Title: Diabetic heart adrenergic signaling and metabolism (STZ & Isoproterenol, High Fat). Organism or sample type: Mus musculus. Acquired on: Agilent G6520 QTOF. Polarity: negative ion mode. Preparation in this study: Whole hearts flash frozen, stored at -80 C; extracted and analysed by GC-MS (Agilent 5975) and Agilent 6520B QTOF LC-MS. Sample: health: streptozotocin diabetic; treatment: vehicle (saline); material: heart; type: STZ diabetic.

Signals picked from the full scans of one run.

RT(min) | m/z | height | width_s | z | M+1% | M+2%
4.81 | 195.129 | 1.7e3 | 19 | - | - | -
4.81 | 375.200 | 1.1e3 | 36 | - | - | -
4.81 | 371.228 | 8.9e2 | 11 | - | - | -
4.81 | 300.077 | 8.5e2 | 34 | - | - | -
4.82 | 940.563 | 2.9e3 | 26 | 1 | 62 | -
4.82 | 311.276 | 1.5e3 | 5 | - | - | -
4.82 | 299.237 | 8.2e2 | 10 | - | - | -
4.82 | 474.181 | 8.1e2 | 17 | - | - | -
4.84 | 869.524 | 1.3e3 | 12 | - | - | -
4.84 | 274.098 | 8.6e2 | 24 | - | - | -
4.86 | 133.008 | 9.0e2 | 20 | - | - | -
4.86 | 969.597 | 8.7e2 | 27 | - | - | -
4.87 | 204.075 | 1.7e3 | 18 | - | - | -
4.87 | 588.445 | 1.5e3 | 37 | - | - | -
4.89 | 751.514 | 3.2e3 | 28 | - | - | -
4.89 | 245.968 | 8.3e2 | 33 | - | - | -
4.92 | 221.059 | 1.1e3 | 7 | - | - | -
4.92 | 170.005 | 1.1e3 | 10 | - | - | -
4.92 | 283.018 | 9.3e2 | 20 | - | - | -
4.94 | 228.070 | 3.9e3 | 36 | - | - | -
4.94 | 185.144 | 3.2e3 | 18 | - | - | -
4.94 | 236.094 | 2.0e3 | 18 | - | - | -
4.94 | 237.139 | 1.7e3 | 15 | - | - | -
4.94 | 309.173 | 1.5e3 | 7 | - | - | -
4.94 | 285.255 | 1.2e3 | 15 | - | - | -
4.94 | 848.563 | 8.3e2 | 12 | - | - | -
4.96 | 237.136 | 1.7e3 | 21 | - | - | -
4.96 | 220.136 | 1.6e3 | 18 | - | - | -
4.96 | 318.050 | 1.0e3 | 27 | - | - | -
4.96 | 168.011 | 9.2e2 | 11 | - | - | -
4.96 | 193.112 | 8.2e2 | 13 | - | - | -
4.97 | 337.224 | 1.5e3 | 34 | - | - | -
4.97 | 285.249 | 1.0e3 | 9 | - | - | -
4.99 | 271.215 | 3.2e3 | 20 | - | - | -
4.99 | 436.148 | 2.9e3 | 56 | - | - | -
4.99 | 421.207 | 1.3e3 | 37 | - | - | -
4.99 | 832.597 | 1.1e3 | 18 | - | - | -
4.99 | 720.444 | 1.0e3 | 69 | - | - | -
4.99 | 479.154 | 8.7e2 | 31 | - | - | -
5.00 | 251.189 | 1.3e3 | 23 | - | - | -
